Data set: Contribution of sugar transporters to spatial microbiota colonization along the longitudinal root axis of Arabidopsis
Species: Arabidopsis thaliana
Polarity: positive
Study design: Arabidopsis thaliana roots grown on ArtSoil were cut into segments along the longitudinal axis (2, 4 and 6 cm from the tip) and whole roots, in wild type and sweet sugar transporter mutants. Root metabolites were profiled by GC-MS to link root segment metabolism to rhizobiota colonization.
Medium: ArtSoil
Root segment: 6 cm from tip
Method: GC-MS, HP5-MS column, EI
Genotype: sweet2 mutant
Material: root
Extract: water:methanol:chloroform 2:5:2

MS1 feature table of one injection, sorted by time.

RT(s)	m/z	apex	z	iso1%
371	156.0	1.6e3	-	-
371	174.1	9.0e3	-	-
371	249.0	3.3e3	1	30
371	160.9	1.7e3	-	-
371	129.0	1.4e3	-	-
371	221.0	1.4e3	-	-
372	63.0	4.5e3	-	-
372	64.0	1.9e3	-	-
372	187.1	3.9e3	1	14
372	91.0	3.8e3	-	-
372	103.9	3.1e3	-	-
372	145.0	2.6e3	-	-
372	143.0	2.2e3	-	-
372	256.1	2.0e3	-	-
373	84.1	6.1e3	-	-
373	113.1	5.0e3	-	-
373	112.1	2.4e3	-	-
373	99.0	2.6e3	-	-
374	102.0	7.9e3	-	-
374	100.0	7.6e3	-	-
374	66.9	5.2e3	-	-
374	87.0	4.9e3	-	-
374	132.1	4.5e3	-	-
374	61.0	4.3e3	-	-
374	88.9	4.0e3	-	-
374	101.0	9.6e3	-	-
374	129.0	5.7e3	-	-
374	115.0	5.4e3	-	-
374	203.0	3.7e3	1	19
374	175.0	3.6e3	1	21
374	105.0	3.0e3	-	-
374	93.9	1.6e3	-	-
374	151.0	1.5e3	-	-
374	119.9	1.4e3	-	-
377	284.9	1.3e3	1	25
378	174.1	9.1e3	-	-
378	221.0	3.5e3	-	-
379	251.0	2.6e3	-	-
379	197.0	2.4e3	-	-
379	146.1	2.9e3	-	-
380	83.0	2.3e3	-	-
380	81.0	2.2e3	-	-
380	132.0	6.9e3	-	-
380	129.0	4.9e3	-	-
380	145.0	2.9e3	-	-
380	116.0	2.0e3	-	-
381	104.0	1.7e3	-	-
382	105.0	5.4e3	-	-
382	119.9	1.8e3	-	-
383	152.9	1.4e3	-	-
383	150.0	1.7e3	-	-
383	133.0	1.1e4	-	-
383	103.0	5.3e3	-	-
383	81.0	3.1e3	-	-
383	95.0	1.9e3	-	-
383	161.0	6.5e3	1	20
383	88.0	1.9e3	-	-
384	281.0	2.9e3	1	30
384	208.0	2.2e3	-	-
384	209.0	2.0e3	1	16
384	237.0	1.8e3	-	-
384	193.0	2.0e3	1	22
384	157.0	1.4e3	-	-
385	146.1	2.4e3	-	-
386	122.9	1.5e3	-	-
386	123.9	1.9e3	-	-
387	173.1	4.7e3	1	20
388	117.0	6.9e3	-	-
388	83.1	5.3e3	-	-
388	98.1	4.9e3	-	-
388	70.0	4.2e3	-	-
388	144.0	4.0e3	-	-
388	145.0	7.1e3	-	-
388	160.0	7.1e3	1	18
388	146.1	3.5e3	-	-
388	143.0	3.0e3	-	-
388	129.0	2.8e3	-	-
389	159.0	1.8e3	-	-
389	99.0	1.6e3	-	-
391	154.0	4.2e3	1	15
392	170.0	5.8e3	1	16
392	120.0	1.9e3	-	-
392	217.0	3.4e3	1	25
393	102.0	2.6e3	-	-
393	121.0	1.9e3	-	-
395	173.0	1.4e3	-	-
395	154.0	1.1e4	1	19
397	187.1	3.3e3	1	15
398	109.1	5.8e3	-	-
398	173.0	4.3e3	1	22
398	93.0	2.5e3	-	-
398	144.0	2.3e3	-	-
398	157.0	1.4e3	1	21
398	70.1	1.1e4	-	-
398	129.0	1.0e4	-	-
398	115.1	8.6e3	-	-
398	143.0	6.7e3	-	-
398	160.1	6.3e3	-	-
398	111.1	5.5e3	-	-
398	67.0	4.1e3	-	-
